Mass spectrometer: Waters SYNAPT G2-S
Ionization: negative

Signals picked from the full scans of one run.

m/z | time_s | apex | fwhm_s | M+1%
231.0325 | 470 | 6.0e8 | 24 | 10
151.0758 | 470 | 5.4e7 | 24 | 9
122.0367 | 470 | 8.9e5 | 21 | 9
749.0257 | 470 | 6.0e5 | 16 | -
733.0535 | 470 | 5.7e5 | 18 | 28
230.9841 | 472 | 9.6e5 | 19 | -
327.1155 | 472 | 7.2e5 | 21 | -
437.0342 | 472 | 6.3e5 | 24 | 31
516.9904 | 474 | 2.4e6 | 26 | 27
485.0533 | 476 | 8.4e6 | 30 | 21
501.0272 | 476 | 3.5e6 | 36 | 22
251.0951 | 478 | 5.4e5 | 25 | -
349.2001 | 480 | 1.1e6 | 7 | -
491.2248 | 480 | 9.3e5 | 9 | 27
245.0477 | 482 | 4.2e6 | 23 | 13
275.0947 | 487 | 2.4e6 | 27 | 14
331.1893 | 487 | 1.3e6 | 17 | 24
335.2201 | 487 | 8.2e5 | 13 | -
330.9548 | 487 | 7.4e5 | 38 | 13
277.1072 | 489 | 7.1e5 | 33 | 16
277.0197 | 491 | 4.7e6 | 27 | 13
553.0994 | 493 | 9.2e6 | 82 | 26
218.0930 | 493 | 2.1e6 | 46 | -
285.1840 | 493 | 8.0e5 | 6 | -
329.1756 | 493 | 6.2e5 | 14 | -
473.1408 | 497 | 5.7e5 | 86 | 30
309.1004 | 501 | 3.2e7 | 25 | 14
308.0048 | 501 | 5.4e6 | 25 | 17
219.0883 | 501 | 1.0e6 | 49 | 11
217.0901 | 503 | 1.9e7 | 44 | -
228.0483 | 503 | 1.2e6 | 23 | -
299.0034 | 503 | 6.2e5 | 29 | -
339.9768 | 508 | 5.3e5 | 21 | -
229.0531 | 510 | 3.1e6 | 23 | 11
575.0814 | 512 | 5.9e5 | 52 | 30
293.1784 | 516 | 1.4e6 | 38 | 16
571.1093 | 520 | 5.4e5 | 82 | 30
325.1838 | 527 | 1.8e7 | 76 | 21
485.0738 | 533 | 5.4e5 | 77 | 25
539.1200 | 535 | 8.2e6 | 61 | 25
429.0448 | 535 | 7.4e5 | 103 | 19
449.1479 | 537 | 6.4e5 | 21 | 22
524.2762 | 539 | 2.6e6 | 8 | -
500.2760 | 539 | 9.2e5 | 6 | -
561.1017 | 539 | 7.6e5 | 69 | 27
265.1469 | 548 | 9.1e6 | 27 | 13
469.0784 | 548 | 6.9e5 | 88 | 25
344.1520 | 556 | 3.5e6 | 28 | 18
297.1521 | 564 | 1.4e7 | 44 | 16
480.3067 | 564 | 2.3e6 | 6 | 25
540.3273 | 564 | 2.1e6 | 6 | 27
526.3487 | 575 | 2.8e6 | 8 | -
467.3304 | 575 | 8.8e5 | 8 | -
250.1435 | 577 | 7.0e5 | 6 | -
462.2969 | 581 | 2.3e6 | 8 | 25
492.3433 | 583 | 2.6e6 | 8 | 27
552.3643 | 583 | 1.9e6 | 8 | 29
301.1565 | 602 | 9.6e6 | 25 | 14
508.3380 | 604 | 1.1e6 | 8 | 28
568.3585 | 604 | 9.3e5 | 10 | 29
339.1986 | 619 | 3.2e6 | 120 | 20
281.1206 | 619 | 7.2e5 | 96 | 17
116.9278 | 625 | 1.3e6 | 93 | -
355.1570 | 655 | 1.5e6 | 6 | 29
339.1986 | 846 | 2.3e6 | 23 | -
340.8572 | 846 | 8.8e5 | 8 | -
342.8532 | 846 | 6.7e5 | 8 | -
174.9552 | 850 | 8.5e5 | 10 | -
311.1679 | 852 | 1.6e7 | 23 | 18
325.1832 | 854 | 5.1e6 | 27 | 18
353.1990 | 854 | 1.4e6 | 15 | 17
421.2239 | 856 | 6.5e5 | 19 | 24
539.1196 | 860 | 7.3e6 | 19 | 25
309.0999 | 863 | 6.6e6 | 15 | 12
469.0779 | 863 | 2.5e6 | 23 | 24
231.0320 | 863 | 2.1e6 | 25 | 10
485.0736 | 863 | 1.3e6 | 17 | 25
501.0674 | 863 | 1.1e6 | 23 | 23
327.1068 | 863 | 1.0e6 | 27 | 16
405.0475 | 863 | 6.6e5 | 23 | 20
407.0632 | 865 | 3.2e7 | 32 | 17
429.0443 | 865 | 1.8e6 | 36 | -
197.8070 | 875 | 3.0e6 | 8 | -
195.8099 | 875 | 2.4e6 | 8 | -
168.9885 | 875 | 1.7e6 | 17 | 3
199.8040 | 875 | 1.4e6 | 8 | -
160.8411 | 875 | 6.9e5 | 10 | -
205.8388 | 875 | 6.4e5 | 10 | -
162.8383 | 875 | 6.4e5 | 10 | -
207.8356 | 875 | 6.1e5 | 10 | -
